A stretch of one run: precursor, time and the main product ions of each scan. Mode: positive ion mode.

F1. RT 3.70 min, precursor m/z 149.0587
very strong (70-100%): 105.034. medium (10-30%): 77.035 95.046 149.059. weak (0-10%): 106.038.

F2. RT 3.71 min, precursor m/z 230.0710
very strong (70-100%): 105.031 149.059. strong (30-70%): 215.022. medium (10-30%): 197.013. weak (0-10%): 77.033 95.047 106.035 145.017 150.062 179.003 198.016 213.050.

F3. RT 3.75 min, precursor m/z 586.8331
very strong (70-100%): 89.057 133.084. strong (30-70%): 217.106 261.133 305.163 349.185 393.210 564.292. medium (10-30%): 99.042 155.071 177.113 195.124 199.095 239.151 243.119 394.217 419.232 437.232 481.265 503.247 558.020 564.794.

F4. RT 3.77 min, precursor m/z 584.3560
very strong (70-100%): 133.085. strong (30-70%): 111.042 177.111 217.103 305.156 349.187 393.212 437.236 525.292. medium (10-30%): 89.057 95.048 99.039 195.118 261.134 375.200 481.256.

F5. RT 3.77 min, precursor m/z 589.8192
very strong (70-100%): 589.817. strong (30-70%): 586.804. medium (10-30%): 133.083 349.182 393.211 481.265 586.297 587.310. weak (0-10%): 89.058 155.068 177.110 217.102 243.119 261.130 305.157 437.239 438.244 525.276 587.795.

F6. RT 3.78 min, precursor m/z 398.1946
very strong (70-100%): 257.174. medium (10-30%): 95.081 155.012 208.171 226.179 258.180. weak (0-10%): 137.131 147.115 165.125 173.021 183.139 227.179 337.137 362.177 380.185.

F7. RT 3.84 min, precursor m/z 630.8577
very strong (70-100%): 133.085. strong (30-70%): 89.058 261.132 349.183 393.212 437.234. medium (10-30%): 87.042 111.042 113.057 134.084 155.069 177.113 199.099 217.107 239.150 243.123 287.148 305.159 375.200 438.242 459.222 481.258.

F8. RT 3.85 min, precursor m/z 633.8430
very strong (70-100%): 633.841. strong (30-70%): 630.331 630.832. medium (10-30%): 89.058 133.083 393.212 437.238 481.267 631.333. weak (0-10%): 111.043 155.067 177.112 217.105 239.146 243.124 261.133 305.156 331.178 349.184 438.240 525.288 631.836.

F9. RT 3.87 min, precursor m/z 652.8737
very strong (70-100%): 133.085. strong (30-70%): 89.057 177.111 261.133 287.149 305.162 349.181 393.210 437.244 481.268. medium (10-30%): 111.042 134.089 137.059 155.066 217.104 239.150 243.125 331.176 415.249 482.272 525.293 609.328.

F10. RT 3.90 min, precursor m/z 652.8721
very strong (70-100%): 133.084. strong (30-70%): 89.057 177.111. medium (10-30%): 111.041 131.070 175.095 195.119 239.151 261.128 305.160 349.185 375.198 437.224 481.266 525.291. weak (0-10%): 178.114 199.087 331.180.

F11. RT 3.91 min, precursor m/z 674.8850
very strong (70-100%): 133.084. strong (30-70%): 89.056 437.233 481.260. medium (10-30%): 107.068 155.069 173.078 177.114 283.179 287.152 305.158 349.180 393.212 525.287 569.308. weak (0-10%): 87.038 137.054 157.090 195.124 239.148 551.307 565.279.

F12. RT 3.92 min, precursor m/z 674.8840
very strong (70-100%): 133.084. strong (30-70%): 89.057 177.112 437.240 481.262 525.290. medium (10-30%): 131.070 155.067 199.095 217.106 243.122 261.140 305.158 349.188 393.211 569.302. weak (0-10%): 111.040 201.108 438.240.

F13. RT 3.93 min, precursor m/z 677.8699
very strong (70-100%): 677.866. strong (30-70%): 133.084 674.357 674.853. medium (10-30%): 89.057 177.110 331.178 437.236 675.362. weak (0-10%): 113.059 155.066 287.149 305.156 349.182 393.211 481.262 482.270 525.284 526.291 676.359.

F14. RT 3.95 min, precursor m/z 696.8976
very strong (70-100%): 133.086. strong (30-70%): 89.057 177.110 349.179 481.264 525.289. medium (10-30%): 87.039 134.089 221.135 243.122 261.130 287.159 305.161 327.200 331.173 393.200 437.244 569.313 570.312.

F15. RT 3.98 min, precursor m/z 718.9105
very strong (70-100%): 133.086. strong (30-70%): 89.057 437.237 481.265 525.293 569.319. medium (10-30%): 175.096 177.113 221.139 261.133 283.178 305.162 331.174 349.187 463.258 482.264.

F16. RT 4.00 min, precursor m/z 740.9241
very strong (70-100%): 133.084. strong (30-70%): 89.058. medium (10-30%): 177.111 217.108 305.158 327.207 481.263 482.267 525.285 569.316.

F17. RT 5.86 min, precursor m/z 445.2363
very strong (70-100%): 405.203. strong (30-70%): 285.244. medium (10-30%): 120.964 387.192 421.168 439.180. weak (0-10%): 154.940 190.963 195.001 211.208 228.977 246.988 286.250 290.930 308.946 325.239 326.957 364.974 403.159 406.204 422.169 440.182.

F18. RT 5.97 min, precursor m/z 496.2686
very strong (70-100%): 311.259. strong (30-70%): 312.262. medium (10-30%): 88.036 173.020 324.255. weak (0-10%): 98.980 121.101 135.114 137.133 155.009 185.991 237.221 325.260 435.181.

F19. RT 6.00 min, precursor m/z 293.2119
very strong (70-100%): 151.111. medium (10-30%): 152.114 293.211. weak (0-10%): 135.078.

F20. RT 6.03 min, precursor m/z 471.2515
very strong (70-100%): 431.218 447.183. strong (30-70%): 311.258. medium (10-30%): 228.978 432.225 448.186 465.194. weak (0-10%): 120.964 154.942 172.951 190.961 195.003 210.969 246.988 308.946 311.194 312.262 329.202 351.253 364.971 391.158 413.208.

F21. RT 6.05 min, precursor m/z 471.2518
very strong (70-100%): 431.218 447.184. strong (30-70%): 311.259. medium (10-30%): 308.945 413.206 429.175 448.187 465.194. weak (0-10%): 154.939 172.951 190.963 195.004 210.968 228.978 246.988 311.189 312.262 329.200 364.974 391.156 432.222 449.191.

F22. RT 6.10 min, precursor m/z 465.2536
very strong (70-100%): 419.218. strong (30-70%): 299.260 447.180. medium (10-30%): 120.964 195.003 300.267 311.264 420.222 435.186 453.194. weak (0-10%): 172.947 210.968 228.979 308.944 326.961 364.976 401.203 402.221 448.188 462.263.

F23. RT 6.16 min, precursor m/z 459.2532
very strong (70-100%): 419.218. strong (30-70%): 299.260. medium (10-30%): 285.240 401.202 420.223. weak (0-10%): 120.963 435.185 455.185.

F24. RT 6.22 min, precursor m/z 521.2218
very strong (70-100%): 447.183. medium (10-30%): 228.978 246.990 429.174 448.191. weak (0-10%): 154.940 172.952 311.190 329.073 329.199 465.198 521.223.

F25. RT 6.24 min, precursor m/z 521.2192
very strong (70-100%): 447.181. medium (10-30%): 228.980 429.167 448.188 465.195. weak (0-10%): 116.068 136.930 154.938 210.972 246.991 311.186 329.197 350.267 391.159 430.179 466.189 521.218.

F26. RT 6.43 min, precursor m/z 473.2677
very strong (70-100%): 433.234. strong (30-70%): 313.275 449.199. medium (10-30%): 308.945 415.225 434.236 467.208. weak (0-10%): 120.965 136.930 190.962 195.001 228.977 270.929 299.255 314.274 326.961 353.270 364.973 431.193 450.202 468.211.

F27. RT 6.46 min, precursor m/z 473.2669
very strong (70-100%): 433.233. strong (30-70%): 313.274 449.200 467.210. medium (10-30%): 228.978 308.947 314.279 326.955 364.973 415.225 434.238 468.214. weak (0-10%): 120.963 154.939 172.952 190.963 195.003 246.991 270.929 353.267 382.984 450.206.

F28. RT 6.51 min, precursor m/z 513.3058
very strong (70-100%): 513.305. medium (10-30%): 313.273. weak (0-10%): 102.054 314.281.

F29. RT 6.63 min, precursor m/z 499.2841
very strong (70-100%): 459.249. strong (30-70%): 339.290. medium (10-30%): 313.274 441.241 460.254 475.212. weak (0-10%): 120.963 154.942 155.009 195.004 246.992 314.283 325.275 339.232 340.294 379.285 459.162 476.216 493.222.

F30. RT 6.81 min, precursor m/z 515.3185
very strong (70-100%): 515.321. medium (10-30%): 313.274. weak (0-10%): 210.053 243.061 314.282 340.301.

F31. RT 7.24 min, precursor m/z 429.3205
very strong (70-100%): 429.321. medium (10-30%): 303.182. weak (0-10%): 285.175 304.189.

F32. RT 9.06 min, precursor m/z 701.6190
very strong (70-100%): 384.328. strong (30-70%): 385.331 401.354. medium (10-30%): 402.359 665.599 666.600. weak (0-10%): 105.067 117.068 131.083 355.303 367.299 386.339 699.476 699.975.

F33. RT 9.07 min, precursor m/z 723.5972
very strong (70-100%): 723.600. weak (0-10%): 579.526 580.535.

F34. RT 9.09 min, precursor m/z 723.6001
very strong (70-100%): 723.601. medium (10-30%): 579.529.

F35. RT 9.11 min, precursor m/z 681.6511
very strong (70-100%): 381.386 645.629. strong (30-70%): 646.631. medium (10-30%): 364.358 382.390 647.628. weak (0-10%): 100.110 117.136 365.359 383.387 537.486 627.618 663.646 664.640.

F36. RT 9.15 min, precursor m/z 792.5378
very strong (70-100%): 366.301. strong (30-70%): 311.260 364.285. medium (10-30%): 312.261 313.274 365.286 367.304 384.310 774.524. weak (0-10%): 314.276 352.285 353.289 366.252 368.310 382.314 385.306 446.278 464.283 756.520 775.532 792.543.

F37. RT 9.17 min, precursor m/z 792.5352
very strong (70-100%): 366.302. strong (30-70%): 311.260 313.274 364.287. medium (10-30%): 312.261 314.279 365.291 367.305 382.297 384.313 774.529 775.530. weak (0-10%): 352.289 353.295 368.301 446.270 448.282 464.286 756.521 757.516.

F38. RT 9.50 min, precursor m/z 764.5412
very strong (70-100%): 354.303. strong (30-70%): 313.274 336.293. medium (10-30%): 98.058 314.277 337.297 355.306 764.534. weak (0-10%): 308.308 356.307 372.312 373.317.

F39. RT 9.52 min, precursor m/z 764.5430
very strong (70-100%): 354.301. strong (30-70%): 313.273 336.291. medium (10-30%): 314.278 337.293 355.306. weak (0-10%): 98.058 308.297 313.236 315.281 352.288 353.284 372.312 373.311 764.551.

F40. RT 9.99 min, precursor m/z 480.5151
very strong (70-100%): 480.518. medium (10-30%): 256.264 282.280. weak (0-10%): 226.217 310.313.

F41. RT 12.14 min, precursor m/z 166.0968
very strong (70-100%): 124.086. medium (10-30%): 83.059 123.087. weak (0-10%): 109.035 109.074 125.087 126.074 148.081.

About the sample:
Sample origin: Leptospira
Acquired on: maXis
Method: C18 LC-MS/MS positive mode, maXis
Medium: medium with vitamin B12
Strain: V10
Project: Leptospira-media-test
Keywords: Leptospira media
